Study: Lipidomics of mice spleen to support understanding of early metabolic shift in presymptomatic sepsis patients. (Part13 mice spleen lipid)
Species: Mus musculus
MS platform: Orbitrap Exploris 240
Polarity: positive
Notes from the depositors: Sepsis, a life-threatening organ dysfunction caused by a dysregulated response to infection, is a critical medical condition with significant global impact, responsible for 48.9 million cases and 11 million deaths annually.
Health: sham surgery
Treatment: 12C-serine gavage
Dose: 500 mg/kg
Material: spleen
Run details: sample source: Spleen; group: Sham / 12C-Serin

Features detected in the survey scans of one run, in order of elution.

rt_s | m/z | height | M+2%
819 | 603.535 | 3.5e5 | -
820 | 614.572 | 8.9e5 | -
820 | 1162.280 | 8.6e5 | 102
820 | 1178.285 | 7.1e5 | -
820 | 628.588 | 6.5e5 | -
820 | 682.486 | 4.7e5 | -
820 | 653.467 | 4.4e5 | -
820 | 660.488 | 3.8e5 | -
820 | 1141.206 | 3.4e5 | -
820 | 646.577 | 1.1e6 | -
820 | 313.274 | 8.3e5 | -
820 | 732.590 | 5.0e5 | -
820 | 892.743 | 4.0e5 | -
821 | 651.532 | 1.5e6 | -
821 | 629.551 | 9.0e5 | -
821 | 1186.018 | 6.8e5 | -
821 | 1132.274 | 6.7e5 | -
821 | 368.425 | 2.5e5 | -
821 | 370.405 | 2.4e5 | -
821 | 760.463 | 1.8e5 | -
822 | 1443.257 | 1.4e6 | 87
822 | 1442.257 | 9.0e5 | -
822 | 839.701 | 5.1e5 | -
822 | 640.588 | 4.2e5 | -
822 | 1415.223 | 3.7e5 | 70
822 | 1414.223 | 2.1e5 | -
822 | 1268.252 | 1.9e5 | -
822 | 612.557 | 1.8e6 | -
822 | 842.664 | 1.7e6 | 19
822 | 1386.194 | 1.3e6 | -
822 | 633.486 | 1.1e6 | -
822 | 782.607 | 1.1e6 | 17
822 | 882.699 | 2.3e5 | -
822 | 757.594 | 2.3e5 | -
822 | 804.588 | 1.9e5 | -
822 | 884.710 | 1.8e5 | -
822 | 1428.233 | 1.8e5 | -
822 | 1238.263 | 1.7e5 | -
823 | 808.623 | 3.1e5 | -
823 | 654.604 | 2.8e5 | -
824 | 771.638 | 3.3e5 | -
824 | 1174.282 | 2.9e5 | -
824 | 892.679 | 1.9e6 | 20
824 | 690.603 | 1.6e6 | -
824 | 704.619 | 1.5e6 | 16
824 | 950.323 | 7.6e5 | -
824 | 1324.172 | 5.9e5 | -
824 | 645.544 | 5.3e5 | -
824 | 613.462 | 5.1e5 | -
824 | 1338.186 | 4.7e5 | -
824 | 964.332 | 4.2e5 | -
824 | 979.354 | 3.9e5 | -
824 | 686.551 | 3.9e5 | -
824 | 978.354 | 3.7e5 | -
824 | 718.635 | 3.2e5 | -
824 | 963.318 | 2.5e5 | -
825 | 1296.143 | 2.0e6 | -
825 | 556.442 | 2.2e5 | -
825 | 536.165 | 1.7e5 | -
826 | 945.199 | 1.1e6 | 82
826 | 866.663 | 9.8e5 | -
826 | 929.223 | 9.0e5 | 94
826 | 908.280 | 4.8e5 | 80
826 | 751.561 | 3.7e5 | -
826 | 730.657 | 3.3e5 | -
826 | 828.649 | 2.8e5 | -
826 | 688.612 | 1.4e6 | -
826 | 1133.274 | 8.7e5 | -
826 | 653.572 | 4.6e5 | -
826 | 1446.158 | 4.0e5 | -
826 | 744.672 | 3.0e5 | -
826 | 818.195 | 3.0e5 | -
826 | 716.641 | 2.7e5 | -
826 | 1000.288 | 2.5e5 | -
826 | 1023.218 | 2.4e5 | -
826 | 1044.223 | 1.8e5 | -
826 | 1157.182 | 1.8e5 | -
826 | 658.512 | 1.7e5 | -
826 | 759.568 | 1.7e5 | -
827 | 890.234 | 1.4e6 | 37
827 | 889.233 | 1.3e6 | -
827 | 1132.273 | 6.3e5 | -
827 | 1024.219 | 3.4e5 | -
827 | 1244.172 | 2.4e5 | -
827 | 951.282 | 2.3e5 | -
827 | 725.396 | 2.0e5 | -
827 | 740.556 | 2.0e5 | -
827 | 938.287 | 1.7e5 | -
828 | 1058.255 | 1.7e6 | 86
828 | 746.326 | 6.6e5 | -
828 | 1086.285 | 2.4e5 | -
828 | 1198.707 | 2.2e5 | -
828 | 566.570 | 1.9e5 | -
828 | 1114.314 | 5.0e5 | -
828 | 848.718 | 3.4e5 | -
828 | 440.358 | 2.1e5 | -
828 | 1088.284 | 1.7e5 | -
829 | 642.580 | 1.0e6 | -
829 | 774.602 | 5.8e5 | -
829 | 224.128 | 3.4e5 | -
830 | 616.564 | 1.7e6 | -
830 | 620.598 | 1.4e6 | -
830 | 868.679 | 1.3e6 | 21
830 | 576.572 | 9.7e5 | -
830 | 667.671 | 6.9e5 | -
830 | 602.588 | 5.0e5 | -
830 | 852.685 | 4.9e5 | -
830 | 693.687 | 4.7e5 | -
830 | 1372.163 | 3.4e5 | -
830 | 632.539 | 2.4e5 | -
830 | 796.581 | 2.2e5 | -
830 | 918.694 | 2.0e5 | -
830 | 1345.239 | 1.9e5 | 78
830 | 1204.240 | 1.7e6 | 101
830 | 792.670 | 1.1e6 | -
830 | 1142.221 | 9.0e5 | 103
830 | 1262.192 | 4.0e5 | -
830 | 1203.225 | 4.0e5 | -
830 | 1427.229 | 2.8e5 | -
830 | 804.489 | 2.3e5 | -
830 | 1042.228 | 2.2e5 | -
830 | 721.506 | 1.8e5 | -
830 | 980.592 | 1.7e5 | -
831 | 1278.222 | 1.9e6 | -
831 | 848.638 | 1.4e6 | -
831 | 1218.254 | 9.8e5 | 98
831 | 1259.104 | 8.6e5 | 49
831 | 1134.348 | 6.3e5 | -
831 | 1258.107 | 6.3e5 | -
831 | 1257.105 | 4.7e5 | -
831 | 855.740 | 4.2e5 | -
831 | 1244.126 | 4.2e5 | -
831 | 1285.278 | 4.0e5 | -
831 | 883.771 | 3.9e5 | -
831 | 869.755 | 3.8e5 | -
831 | 1160.361 | 3.6e5 | -
831 | 894.636 | 3.6e5 | -
831 | 900.650 | 3.4e5 | -
831 | 1041.249 | 3.3e5 | -
831 | 628.551 | 2.9e5 | -
831 | 1197.139 | 2.6e5 | 89
831 | 1039.250 | 2.6e5 | -
831 | 666.603 | 2.5e5 | -
831 | 748.543 | 2.3e5 | -
831 | 1174.286 | 1.9e5 | -
831 | 844.672 | 1.8e5 | -
831 | 839.626 | 1.8e5 | -
832 | 638.572 | 1.8e6 | -
832 | 643.528 | 1.6e6 | -
832 | 659.502 | 7.7e5 | -
832 | 837.682 | 4.7e5 | -
832 | 800.617 | 3.7e5 | -
832 | 1270.262 | 3.5e5 | -
832 | 1322.324 | 2.3e5 | -
832 | 529.461 | 2.2e5 | -
832 | 1217.236 | 1.8e5 | -
832 | 1054.221 | 9.3e5 | 103
832 | 789.684 | 7.2e5 | -
832 | 822.622 | 5.4e5 | -
832 | 1444.381 | 5.2e5 | -
832 | 669.544 | 4.7e5 | -
832 | 1052.209 | 4.1e5 | -
832 | 664.588 | 4.1e5 | -
832 | 766.655 | 3.5e5 | -
832 | 1323.328 | 3.2e5 | 73
832 | 468.390 | 2.8e5 | -
832 | 922.771 | 2.5e5 | -
832 | 936.749 | 2.1e5 | -
832 | 782.606 | 2.0e5 | -
832 | 706.496 | 1.9e5 | -
833 | 1082.255 | 2.0e6 | -
833 | 1068.239 | 6.1e5 | 92
833 | 850.634 | 5.1e5 | -
833 | 950.802 | 3.5e5 | -
833 | 1288.269 | 2.3e5 | -
833 | 283.175 | 2.2e5 | -
833 | 955.758 | 1.9e5 | -
834 | 698.255 | 2.0e6 | 42
834 | 1286.272 | 3.8e5 | -
834 | 1341.336 | 2.8e5 | -
834 | 684.570 | 2.0e6 | -
834 | 705.688 | 1.0e6 | -
834 | 808.619 | 9.4e5 | -
834 | 824.616 | 4.5e5 | -
834 | 1387.289 | 4.3e5 | -
835 | 642.580 | 5.9e5 | -
836 | 620.598 | 1.2e6 | -
836 | 1103.318 | 7.7e5 | -
836 | 1372.361 | 5.8e5 | -
836 | 716.436 | 3.5e5 | -
836 | 220.935 | 2.8e5 | -
836 | 664.457 | 2.0e6 | -
836 | 1241.274 | 1.8e6 | -
836 | 1172.305 | 1.8e6 | -
836 | 1247.358 | 1.5e6 | -
836 | 1221.490 | 1.5e6 | -
836 | 1312.196 | 1.3e6 | 55
836 | 681.484 | 1.2e6 | -
836 | 1224.157 | 1.2e6 | -
836 | 359.029 | 1.1e6 | -
